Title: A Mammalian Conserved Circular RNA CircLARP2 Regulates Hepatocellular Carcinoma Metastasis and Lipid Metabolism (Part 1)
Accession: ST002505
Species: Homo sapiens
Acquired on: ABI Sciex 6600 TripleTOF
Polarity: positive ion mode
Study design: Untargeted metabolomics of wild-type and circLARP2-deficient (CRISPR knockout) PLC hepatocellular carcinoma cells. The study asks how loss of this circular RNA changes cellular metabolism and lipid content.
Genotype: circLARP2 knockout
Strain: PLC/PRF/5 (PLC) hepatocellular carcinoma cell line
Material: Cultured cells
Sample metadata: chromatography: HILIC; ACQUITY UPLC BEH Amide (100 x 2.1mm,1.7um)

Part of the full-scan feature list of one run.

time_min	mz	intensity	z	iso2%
12.61	654.579	1.8e6	-	-
12.61	677.569	1.7e6	-	-
12.62	786.636	1.7e7	-	-
12.62	591.495	3.7e6	-	-
12.62	294.315	3.4e6	-	-
12.62	752.637	3.0e6	1	-
12.62	839.633	2.7e6	-	-
12.62	340.292	2.4e6	-	-
12.62	1010.689	2.1e6	-	-
12.62	1325.866	2.1e6	-	-
12.62	810.681	1.8e6	-	-
12.62	590.585	1.5e6	-	-
12.62	793.636	1.5e6	-	-
12.63	603.461	2.3e7	1	9
12.63	780.589	1.7e7	1	-
12.63	392.292	1.2e7	1	-
12.63	862.667	7.9e6	1	-
12.63	612.607	7.1e6	1	-
12.63	648.628	7.0e6	1	-
12.63	462.297	4.6e6	-	-
12.63	1702.302	4.2e6	1	91
12.63	776.672	3.0e6	-	-
12.63	640.623	2.8e6	1	-
12.63	1017.790	2.6e6	1	-
12.63	812.613	2.2e6	-	-
12.63	393.226	2.1e6	-	-
12.63	632.597	1.8e6	-	-
12.63	308.294	1.6e6	-	-
12.63	466.328	1.5e6	-	-
12.65	1543.250	1.2e7	1	59
12.65	1566.235	2.6e6	-	-
12.66	264.268	9.8e6	1	-
12.66	1613.330	3.7e6	1	66
12.66	1648.340	3.5e6	-	-
12.66	792.671	2.3e6	-	-
12.66	1786.415	2.0e6	-	-
12.68	706.574	4.9e6	-	-
12.68	840.138	3.4e6	1	-
12.69	795.673	1.5e7	1	-
12.69	851.636	7.5e6	1	-
12.69	551.502	7.4e6	1	-
12.69	1638.848	3.9e6	-	-
12.69	912.601	3.3e6	-	-
12.69	1587.310	3.2e6	1	-
12.69	565.555	2.7e6	-	-
12.69	1639.344	2.1e6	-	-
12.69	426.318	1.5e6	-	-
12.70	1649.346	4.3e6	1	-
12.70	226.120	2.7e6	-	-
12.70	1637.341	1.9e6	2	-
12.70	1573.262	1.5e6	-	-
12.71	604.601	2.1e7	1	8
12.71	928.707	1.8e7	1	17
12.71	1655.339	8.5e6	1	63
12.71	832.656	3.4e6	2	-
12.71	1632.326	3.1e6	-	-
12.71	586.591	2.7e6	-	-
12.71	217.854	2.3e6	-	-
12.74	846.675	2.8e6	-	-
12.74	586.541	2.0e6	-	-
12.76	364.260	1.9e6	-	-
12.77	1629.323	1.4e7	1	46
12.77	1569.265	3.3e6	1	-
12.77	1136.801	2.9e6	1	-
12.77	820.151	2.3e6	-	-
12.77	1623.326	1.9e6	-	-
12.77	877.687	1.8e6	-	-
12.78	892.677	1.4e7	1	-
12.78	1574.333	1.3e7	1	45
12.78	733.592	6.5e6	1	-
12.78	591.570	6.0e6	1	-
12.78	769.657	5.7e6	1	-
12.78	393.335	4.3e6	-	-
12.78	341.305	3.4e6	-	-
12.78	1658.307	2.0e6	1	-
12.78	827.629	1.9e6	1	-
12.78	641.585	1.7e6	-	-
12.79	825.618	6.4e6	-	-
12.79	615.570	6.0e6	1	-
12.79	919.696	3.1e6	-	-
12.79	854.601	2.0e6	-	-
12.79	772.584	2.0e6	-	-
12.79	800.610	1.9e6	-	-
12.79	761.622	1.8e6	-	-
12.81	612.555	1.8e7	1	9
12.81	782.604	1.5e7	-	-
12.81	1604.310	6.5e6	1	-
12.81	662.571	5.2e6	1	-
12.81	778.570	2.1e6	-	-
12.81	812.613	1.9e6	-	-
12.81	764.642	1.8e6	-	-
12.81	1404.173	1.8e6	-	-
12.81	747.572	1.7e6	-	-
12.82	313.273	2.4e7	1	-
12.82	629.548	2.4e6	1	-
12.82	367.320	2.3e6	-	-
12.82	611.560	2.2e6	-	-
12.83	633.484	5.6e6	1	-
12.83	822.632	3.4e6	1	-
12.83	826.625	2.9e6	-	-
12.83	651.554	2.8e6	1	-
12.83	667.526	2.8e6	-	-
12.83	1212.031	2.5e6	-	-
12.83	733.556	2.3e6	-	-
12.83	750.577	2.2e6	1	-
12.83	1110.785	1.8e6	-	-
12.85	838.628	2.1e7	1	-
12.85	864.643	1.8e7	1	29
12.85	850.665	1.2e7	1	-
12.85	783.608	5.8e6	-	-
12.85	718.572	5.2e6	1	-
12.85	918.692	5.0e6	-	-
12.85	621.544	2.7e6	1	-
12.85	575.501	2.2e6	-	-
12.85	798.598	2.0e6	1	-
12.85	808.619	1.5e6	-	-
12.86	1163.814	4.0e6	1	26
12.86	994.715	3.5e6	1	-
12.86	311.257	2.8e6	-	-
12.86	1238.048	2.6e6	1	43
12.86	846.624	2.4e6	1	-
12.86	1265.067	1.8e6	-	-
12.88	1185.794	2.4e6	1	-
12.88	1430.187	1.8e6	1	-
12.89	870.684	1.7e7	1	-
12.89	820.657	7.8e6	1	-
12.89	659.500	6.4e6	1	17
12.89	784.617	2.8e6	-	-
12.89	783.569	1.7e6	-	-
12.90	890.659	9.2e6	1	-
12.92	827.669	8.9e6	1	-
12.92	812.652	7.3e6	-	-
12.92	861.681	2.8e6	-	-
12.92	1456.204	2.2e6	1	52
12.92	880.618	2.1e6	-	-
12.92	617.586	2.0e6	1	-
12.92	777.596	1.7e6	-	-
12.92	833.158	1.5e6	-	-
12.93	851.635	8.9e6	1	25
12.93	1627.363	4.9e6	-	-
12.93	759.607	3.3e6	-	-
12.93	552.571	2.7e6	-	-
12.93	900.683	2.1e6	1	-
12.93	553.574	1.6e6	-	-
12.93	849.653	1.6e6	-	-
12.95	1649.348	1.7e6	1	-
12.95	808.581	1.6e6	-	-
12.98	1122.786	6.3e6	1	-
12.98	1144.768	4.7e6	1	25
12.98	618.617	2.6e6	1	-
12.98	1104.776	2.5e6	1	-
12.98	771.639	1.6e6	-	-
12.98	1154.812	1.6e6	1	-
12.99	874.667	2.0e7	1	-
12.99	789.657	8.6e6	1	-
12.99	782.565	3.4e6	-	-
12.99	903.652	2.2e6	1	-
13.00	864.684	4.2e6	1	14
13.00	896.648	3.1e6	1	28
13.00	365.304	1.5e6	-	-
13.00	806.604	1.5e6	1	-
13.00	766.571	1.5e6	-	-
13.01	634.612	7.4e6	1	15
13.01	996.731	6.0e6	1	19
13.01	669.542	5.4e6	1	13
13.01	601.516	2.4e6	-	-
13.01	658.552	2.1e6	1	-
13.01	748.582	1.7e6	1	-
13.01	677.543	1.7e6	1	-
13.01	655.565	1.7e6	1	-
13.01	656.595	1.6e6	1	-
13.03	620.597	2.1e7	1	-
13.03	974.749	8.8e6	1	18
13.03	650.643	7.2e6	1	10
13.03	584.576	5.6e6	1	-
13.03	804.646	3.7e6	1	-
13.03	1496.955	2.5e6	1	47
13.03	796.581	2.4e6	1	-
13.03	664.587	2.2e6	1	-
13.03	1518.936	1.5e6	1	-
13.04	1236.153	1.6e6	1	-
13.05	1365.893	2.1e6	1	44
13.07	774.599	2.5e7	1	16
13.07	594.581	1.7e7	1	11
13.07	616.563	1.7e7	1	8
13.07	800.614	1.4e7	1	18
13.07	848.636	1.1e7	1	104
13.07	633.581	8.0e6	1	-
13.07	894.693	7.6e6	1	-
13.07	824.652	5.9e6	1	-
13.07	558.560	4.4e6	1	-
13.07	624.628	4.1e6	1	-
13.07	677.572	2.1e6	1	-
13.07	279.231	1.6e6	-	-
13.07	608.597	1.6e6	-	-
13.08	612.607	1.2e7	1	17
13.08	1642.338	7.8e6	1	75
13.08	855.738	7.4e6	1	19
13.08	948.733	5.8e6	1	16
13.08	236.237	4.2e6	1	-
